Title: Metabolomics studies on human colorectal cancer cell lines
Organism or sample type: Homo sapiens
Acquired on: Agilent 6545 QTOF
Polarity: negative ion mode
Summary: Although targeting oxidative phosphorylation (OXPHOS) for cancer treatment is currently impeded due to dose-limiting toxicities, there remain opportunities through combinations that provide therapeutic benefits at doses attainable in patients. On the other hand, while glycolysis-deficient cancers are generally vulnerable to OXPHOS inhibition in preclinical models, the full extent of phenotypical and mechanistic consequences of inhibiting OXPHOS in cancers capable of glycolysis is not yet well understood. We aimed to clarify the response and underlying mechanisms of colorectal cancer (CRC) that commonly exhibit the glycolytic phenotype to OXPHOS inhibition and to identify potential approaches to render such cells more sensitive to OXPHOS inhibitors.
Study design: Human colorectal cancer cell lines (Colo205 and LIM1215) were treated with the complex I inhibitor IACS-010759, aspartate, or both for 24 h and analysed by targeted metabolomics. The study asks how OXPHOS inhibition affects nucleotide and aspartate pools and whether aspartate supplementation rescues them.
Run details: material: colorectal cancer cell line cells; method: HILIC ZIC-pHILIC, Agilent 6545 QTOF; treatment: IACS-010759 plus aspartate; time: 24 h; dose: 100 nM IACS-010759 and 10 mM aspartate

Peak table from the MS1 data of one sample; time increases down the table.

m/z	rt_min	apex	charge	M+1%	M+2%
329.251	3.38	5.2e3	-	-	-
725.522	3.38	4.8e3	-	-	-
826.671	3.38	3.0e3	-	-	-
853.574	3.38	2.9e3	-	-	-
305.247	3.38	2.7e3	-	-	-
872.607	3.38	2.5e3	-	-	-
649.631	3.39	7.6e3	-	-	-
738.504	3.39	7.3e3	-	-	-
409.257	3.39	7.2e3	1	34	-
673.484	3.39	7.1e3	1	48	-
282.270	3.39	6.3e3	-	-	-
328.233	3.39	5.9e3	-	-	-
329.246	3.39	5.8e3	-	-	-
728.547	3.39	5.4e3	1	73	81
497.245	3.39	3.9e3	-	-	-
855.590	3.39	3.1e3	-	-	-
803.563	3.39	3.1e3	-	-	-
621.599	3.39	2.5e3	-	-	-
311.293	3.39	2.5e3	-	-	-
397.222	3.39	2.4e3	-	-	-
437.256	3.40	8.4e3	-	-	-
564.552	3.40	8.0e3	-	-	-
327.253	3.40	6.1e3	-	-	-
718.526	3.40	5.3e3	-	-	-
874.662	3.40	5.1e3	-	-	-
787.560	3.40	4.2e3	-	-	-
340.225	3.40	4.0e3	-	-	-
370.299	3.40	3.9e3	-	-	-
878.592	3.40	3.8e3	-	-	-
527.444	3.40	3.7e3	-	-	-
754.554	3.40	2.9e3	-	-	-
817.542	3.40	2.9e3	-	-	-
342.267	3.40	2.9e3	-	-	-
508.472	3.40	2.7e3	-	-	-
112.986	3.40	2.5e3	-	-	-
759.566	3.40	2.4e3	-	-	-
267.231	3.40	2.2e3	-	-	-
724.523	3.41	6.6e3	-	-	-
623.152	3.41	6.4e3	-	-	-
591.580	3.41	5.7e3	-	-	-
823.577	3.41	5.4e3	-	-	-
421.240	3.41	5.2e3	-	-	-
659.505	3.41	4.7e3	-	-	-
60.994	3.41	4.7e3	-	-	-
852.572	3.41	4.5e3	-	-	-
437.280	3.41	4.4e3	-	-	-
297.242	3.41	4.3e3	-	-	-
195.005	3.41	4.2e3	-	-	-
702.527	3.41	4.1e3	-	-	-
356.261	3.41	3.9e3	-	-	-
409.282	3.41	3.5e3	-	-	-
632.593	3.41	3.1e3	-	-	-
96.961	3.41	2.4e3	-	-	-
61.005	3.41	2.2e3	-	-	-
421.225	3.42	6.1e3	-	-	-
672.487	3.42	5.7e3	-	-	-
689.493	3.42	5.5e3	-	-	-
183.012	3.42	3.8e3	-	-	-
770.563	3.42	3.5e3	-	-	-
850.570	3.42	3.2e3	-	-	-
269.245	3.42	3.1e3	-	-	-
688.519	3.43	5.9e3	1	48	-
181.005	3.43	4.4e3	-	-	-
353.207	3.43	4.2e3	-	-	-
299.258	3.43	3.9e3	-	-	-
225.184	3.43	3.6e3	-	-	-
343.247	3.43	2.9e3	-	-	-
405.269	3.43	2.4e3	-	-	-
752.544	3.45	7.3e3	-	-	-
420.250	3.45	4.7e3	-	-	-
299.149	3.45	3.3e3	-	-	-
303.252	3.45	3.0e3	-	-	-
194.988	3.46	8.6e3	-	-	-
315.156	3.46	5.9e3	-	-	-
824.656	3.46	3.9e3	-	-	-
270.136	3.46	3.8e3	-	-	-
371.279	3.46	3.2e3	-	-	-
736.506	3.46	2.7e3	-	-	-
301.236	3.46	2.4e3	-	-	-
342.246	3.47	5.1e3	-	-	-
279.232	3.47	4.1e3	-	-	-
555.267	3.47	2.7e3	-	-	-
358.240	3.47	2.7e3	-	-	-
307.158	3.47	2.6e3	-	-	-
297.265	3.47	2.5e3	-	-	-
130.993	3.48	8.1e3	-	-	-
781.573	3.48	7.0e3	-	-	-
241.215	3.48	3.2e3	-	-	-
301.133	3.48	3.1e3	-	-	-
299.143	3.48	3.0e3	-	-	-
279.252	3.48	2.2e3	-	-	-
698.545	3.49	5.2e3	-	-	-
210.106	3.49	4.7e3	-	-	-
301.216	3.49	3.5e3	-	-	-
269.239	3.49	3.4e3	-	-	-
118.016	3.49	2.9e3	-	-	-
509.289	3.49	2.4e3	-	-	-
356.225	3.49	2.3e3	-	-	-
431.262	3.49	2.3e3	-	-	-
509.316	3.49	1.9e3	-	-	-
239.161	3.50	8.6e3	-	-	-
380.976	3.50	4.2e3	-	-	-
101.061	3.50	3.7e3	-	-	-
223.188	3.50	3.4e3	-	-	-
616.468	3.50	3.0e3	-	-	-
125.024	3.50	3.0e3	-	-	-
208.160	3.50	2.8e3	-	-	-
841.531	3.50	2.4e3	-	-	-
247.170	3.51	6.9e3	-	-	-
733.492	3.51	3.3e3	-	-	-
740.553	3.51	2.9e3	-	-	-
420.272	3.51	2.5e3	-	-	-
283.114	3.51	2.2e3	-	-	-
227.201	3.53	8.1e3	-	-	-
268.181	3.53	5.0e3	-	-	-
287.105	3.53	4.4e3	-	-	-
324.174	3.53	3.2e3	-	-	-
373.082	3.53	3.0e3	-	-	-
624.154	3.53	2.9e3	-	-	-
342.269	3.53	2.6e3	-	-	-
321.135	3.53	2.6e3	-	-	-
388.177	3.53	2.2e3	-	-	-
431.257	3.53	2.1e3	-	-	-
645.479	3.53	2.1e3	-	-	-
872.609	3.53	1.9e3	-	-	-
194.094	3.54	5.8e3	-	-	-
193.104	3.54	4.9e3	-	-	-
301.129	3.54	3.7e3	-	-	-
151.076	3.54	3.7e3	-	-	-
194.110	3.54	3.2e3	-	-	-
843.570	3.54	2.8e3	-	-	-
263.165	3.54	2.8e3	-	-	-
282.140	3.54	2.7e3	-	-	-
315.215	3.54	2.5e3	-	-	-
363.258	3.54	2.5e3	-	-	-
860.581	3.54	2.4e3	-	-	-
151.091	3.54	2.3e3	-	-	-
429.352	3.54	2.2e3	-	-	-
644.959	3.55	5.3e3	-	-	-
437.281	3.55	4.1e3	-	-	-
227.219	3.55	3.5e3	-	-	-
875.670	3.55	2.8e3	-	-	-
871.576	3.55	2.2e3	-	-	-
356.282	3.55	2.0e3	-	-	-
251.184	3.56	7.0e3	-	-	-
194.097	3.56	5.6e3	-	-	-
330.979	3.56	5.1e3	-	-	-
243.122	3.56	3.0e3	-	-	-
211.132	3.56	2.8e3	-	-	-
373.177	3.56	2.5e3	-	-	-
223.132	3.56	2.4e3	-	-	-
321.168	3.56	2.4e3	-	-	-
771.559	3.56	2.0e3	-	-	-
269.210	3.57	6.2e3	-	-	-
257.139	3.57	5.5e3	-	-	-
281.139	3.57	4.8e3	-	-	-
271.227	3.57	4.1e3	-	-	-
327.143	3.57	3.5e3	-	-	-
211.096	3.57	3.4e3	-	-	-
337.202	3.57	2.9e3	-	-	-
167.071	3.57	2.8e3	-	-	-
618.580	3.57	2.2e3	-	-	-
327.178	3.58	4.5e3	-	-	-
247.189	3.58	3.7e3	-	-	-
599.500	3.58	2.8e3	-	-	-
626.544	3.58	2.5e3	-	-	-
562.898	3.58	2.3e3	-	-	-
741.522	3.58	2.1e3	-	-	-
343.170	3.58	1.9e3	-	-	-
231.004	3.59	5.3e3	-	-	-
388.156	3.59	4.2e3	-	-	-
222.157	3.59	4.1e3	-	-	-
257.159	3.59	3.8e3	-	-	-
280.163	3.59	3.8e3	-	-	-
120.053	3.59	3.5e3	-	-	-
321.214	3.59	3.1e3	-	-	-
199.187	3.59	3.0e3	-	-	-
281.166	3.59	2.9e3	-	-	-
263.164	3.59	2.8e3	-	-	-
250.976	3.59	2.7e3	-	-	-
61.005	3.59	2.5e3	-	-	-
236.105	3.60	8.2e3	-	-	-
197.171	3.60	6.7e3	-	-	-
199.170	3.60	6.1e3	-	-	-
236.123	3.60	4.0e3	-	-	-
469.362	3.60	2.7e3	-	-	-
258.152	3.60	2.6e3	-	-	-
267.122	3.60	2.5e3	-	-	-
367.174	3.60	2.3e3	-	-	-
987.007	3.60	2.0e3	-	-	-
209.171	3.62	8.3e3	-	-	-
283.152	3.62	2.9e3	-	-	-
415.196	3.62	2.7e3	-	-	-
497.244	3.62	2.6e3	-	-	-
230.183	3.62	2.6e3	-	-	-
307.160	3.62	2.5e3	-	-	-
248.173	3.62	2.4e3	-	-	-
817.550	3.62	2.2e3	-	-	-
335.185	3.62	1.9e3	-	-	-
881.516	3.62	1.9e3	-	-	-
686.471	3.62	1.9e3	-	-	-
873.666	3.63	7.8e3	-	-	-
220.146	3.63	6.1e3	-	-	-
242.170	3.63	3.5e3	-	-	-
438.274	3.63	2.5e3	-	-	-
871.601	3.63	2.4e3	-	-	-
220.165	3.64	3.3e3	-	-	-
205.159	3.64	3.0e3	-	-	-
660.505	3.64	1.9e3	-	-	-
731.540	3.64	1.9e3	-	-	-
244.155	3.65	5.5e3	-	-	-
195.139	3.65	5.3e3	-	-	-
270.161	3.65	5.2e3	-	-	-
339.144	3.65	4.6e3	-	-	-
245.139	3.65	4.0e3	-	-	-
285.133	3.65	3.2e3	-	-	-
430.972	3.65	2.8e3	-	-	-
674.480	3.65	2.7e3	-	-	-
671.493	3.65	2.5e3	-	-	-
435.084	3.65	2.0e3	-	-	-
245.173	3.65	2.0e3	-	-	-
291.160	3.66	7.5e3	-	-	-
291.181	3.66	4.2e3	-	-	-
99.009	3.66	3.4e3	-	-	-
208.110	3.66	2.9e3	-	-	-
185.154	3.66	2.5e3	-	-	-
438.283	3.66	2.4e3	-	-	-
198.157	3.66	2.3e3	-	-	-
599.317	3.66	2.2e3	-	-	-
994.933	3.66	2.0e3	-	-	-
872.615	3.66	1.9e3	-	-	-
255.123	3.67	5.1e3	-	-	-
341.185	3.67	4.0e3	-	-	-
594.987	3.67	2.9e3	-	-	-
273.154	3.67	2.9e3	-	-	-
229.198	3.68	6.3e3	-	-	-
474.426	3.68	5.6e3	-	-	-
273.133	3.68	5.0e3	-	-	-
323.115	3.68	4.3e3	-	-	-
888.601	3.68	4.0e3	-	-	-
281.171	3.68	3.4e3	-	-	-
736.524	3.68	2.4e3	-	-	-
295.002	3.68	2.3e3	-	-	-
72.994	3.69	3.8e3	-	-	-
353.047	3.69	3.4e3	-	-	-
231.159	3.69	2.8e3	-	-	-
481.317	3.69	2.2e3	-	-	-
353.071	3.69	2.1e3	-	-	-
195.155	3.69	2.1e3	-	-	-
261.170	3.69	1.9e3	-	-	-
352.074	3.69	1.9e3	-	-	-
121.030	3.71	2.8e3	-	-	-
686.515	3.71	2.0e3	-	-	-
171.139	3.72	7.7e3	-	-	-
171.155	3.72	5.1e3	-	-	-
247.460	3.72	4.0e3	-	-	-
496.254	3.72	3.8e3	-	-	-
233.154	3.72	2.9e3	-	-	-
843.545	3.72	2.7e3	-	-	-
343.170	3.72	2.1e3	-	-	-
305.247	3.72	2.0e3	-	-	-
735.525	3.73	2.6e3	-	-	-
475.313	3.73	2.5e3	-	-	-
694.957	3.74	4.7e3	-	-	-
329.158	3.74	3.9e3	-	-	-
183.139	3.74	3.7e3	-	-	-
254.147	3.74	3.6e3	-	-	-
562.899	3.74	2.3e3	-	-	-
850.576	3.74	2.1e3	-	-	-
281.002	3.75	4.0e3	-	-	-
217.144	3.75	3.3e3	-	-	-
777.564	3.75	3.0e3	-	-	-
261.145	3.75	2.3e3	-	-	-
438.256	3.75	2.1e3	-	-	-
217.161	3.76	2.0e3	-	-	-
253.162	3.77	8.1e3	1	23	-
563.577	3.77	3.6e3	-	-	-
370.299	3.77	2.6e3	-	-	-
431.259	3.77	2.3e3	-	-	-
736.485	3.77	2.2e3	-	-	-
315.213	3.78	2.5e3	-	-	-
802.590	3.78	2.4e3	-	-	-
247.189	3.78	2.4e3	-	-	-
367.208	3.78	2.1e3	-	-	-
421.223	3.80	3.5e3	-	-	-
315.160	3.80	3.2e3	-	-	-
736.512	3.80	2.7e3	-	-	-
356.260	3.80	2.3e3	-	-	-
283.119	3.80	2.2e3	-	-	-
135.985	3.80	2.1e3	-	-	-
489.302	3.80	1.9e3	-	-	-
270.208	3.81	5.2e3	-	-	-
744.952	3.81	4.8e3	-	-	-
329.188	3.81	4.4e3	-	-	-
209.112	3.81	4.1e3	-	-	-
255.145	3.81	2.7e3	-	-	-
777.552	3.82	3.5e3	-	-	-
777.587	3.82	2.6e3	-	-	-
787.560	3.82	2.4e3	-	-	-
292.162	3.82	2.3e3	-	-	-
741.524	3.82	2.0e3	-	-	-
833.545	3.83	5.3e3	-	-	-
438.275	3.83	2.0e3	-	-	-
497.242	3.83	2.0e3	-	-	-
209.094	3.84	7.7e3	-	-	-
394.997	3.84	4.1e3	-	-	-
251.184	3.84	2.9e3	-	-	-
535.280	3.84	2.8e3	-	-	-
894.582	3.84	2.0e3	-	-	-
509.286	3.84	1.9e3	-	-	-
180.989	3.85	7.5e3	-	-	-
331.001	3.85	2.9e3	-	-	-
736.523	3.85	2.4e3	-	-	-
339.326	3.85	2.0e3	-	-	-
268.181	3.86	2.2e3	-	-	-
72.994	3.86	2.1e3	-	-	-
421.243	3.87	2.6e3	-	-	-
240.160	3.87	2.4e3	-	-	-
271.226	3.87	2.2e3	-	-	-
361.281	3.89	6.4e3	-	-	-
353.206	3.89	2.3e3	-	-	-
817.543	3.89	2.0e3	-	-	-
420.252	3.90	3.1e3	-	-	-
524.297	3.90	2.8e3	-	-	-
250.980	3.90	2.5e3	-	-	-
226.181	3.90	2.4e3	-	-	-
183.012	3.90	2.3e3	-	-	-
315.170	3.91	3.3e3	-	-	-
314.192	3.91	3.2e3	-	-	-
236.124	3.91	2.5e3	-	-	-
816.569	3.91	2.3e3	-	-	-
537.532	3.91	2.3e3	-	-	-
740.552	3.91	1.9e3	-	-	-
363.260	3.91	1.9e3	-	-	-
314.168	3.92	7.0e3	-	-	-
339.144	3.92	2.6e3	-	-	-
231.159	3.92	2.5e3	-	-	-
842.546	3.93	2.8e3	-	-	-
223.188	3.93	2.8e3	-	-	-
867.547	3.93	2.2e3	-	-	-
594.962	3.94	5.7e3	-	-	-
66.020	3.94	3.1e3	-	-	-
842.568	3.94	2.7e3	-	-	-
238.146	3.94	2.1e3	-	-	-
203.146	3.94	2.1e3	-	-	-
560.899	3.95	5.4e3	-	-	-
203.128	3.95	4.3e3	-	-	-
256.256	3.95	2.3e3	-	-	-
283.116	3.95	2.2e3	-	-	-
256.191	3.95	2.0e3	-	-	-
307.163	3.95	1.9e3	-	-	-
99.009	3.95	1.9e3	-	-	-
272.186	3.96	7.0e3	-	-	-
495.268	3.96	2.6e3	-	-	-
257.161	3.96	2.2e3	-	-	-
733.482	3.96	2.0e3	-	-	-
212.101	3.98	4.6e3	-	-	-
247.457	3.98	4.0e3	-	-	-
272.205	3.98	3.0e3	-	-	-
143.122	3.98	2.1e3	-	-	-
431.260	3.98	2.0e3	-	-	-
143.107	3.99	4.3e3	-	-	-
173.118	3.99	3.1e3	-	-	-
250.977	3.99	2.7e3	-	-	-
477.340	3.99	2.1e3	-	-	-
870.613	3.99	2.0e3	-	-	-
480.308	4.00	4.6e3	-	-	-
302.196	4.00	2.9e3	-	-	-
816.538	4.00	2.5e3	-	-	-
283.153	4.00	2.5e3	-	-	-
299.146	4.00	2.3e3	-	-	-
272.121	4.00	1.8e3	-	-	-
437.283	4.01	3.3e3	-	-	-
777.555	4.01	2.3e3	-	-	-
437.257	4.02	3.7e3	-	-	-
713.549	4.02	2.2e3	-	-	-
81.046	4.02	1.9e3	-	-	-
494.993	4.03	3.9e3	-	-	-
474.308	4.04	4.5e3	-	-	-
239.092	4.04	2.7e3	-	-	-
557.328	4.04	2.4e3	-	-	-
478.317	4.05	5.5e3	1	31	-
583.343	4.05	2.1e3	-	-	-
149.995	4.05	2.0e3	-	-	-
343.172	4.05	1.9e3	-	-	-
344.999	4.07	3.5e3	-	-	-
227.128	4.07	1.8e3	-	-	-
243.195	4.08	7.6e3	-	-	-
584.355	4.08	3.3e3	-	-	-
189.131	4.08	3.1e3	-	-	-
261.170	4.08	2.8e3	-	-	-
281.173	4.08	2.2e3	-	-	-
66.010	4.09	6.4e3	-	-	-
225.169	4.09	2.6e3	-	-	-
244.180	4.09	2.0e3	-	-	-
120.053	4.10	4.0e3	-	-	-
816.549	4.10	2.1e3	-	-	-
113.061	4.10	2.0e3	-	-	-
582.340	4.11	5.9e3	-	-	-
462.298	4.11	4.0e3	-	-	-
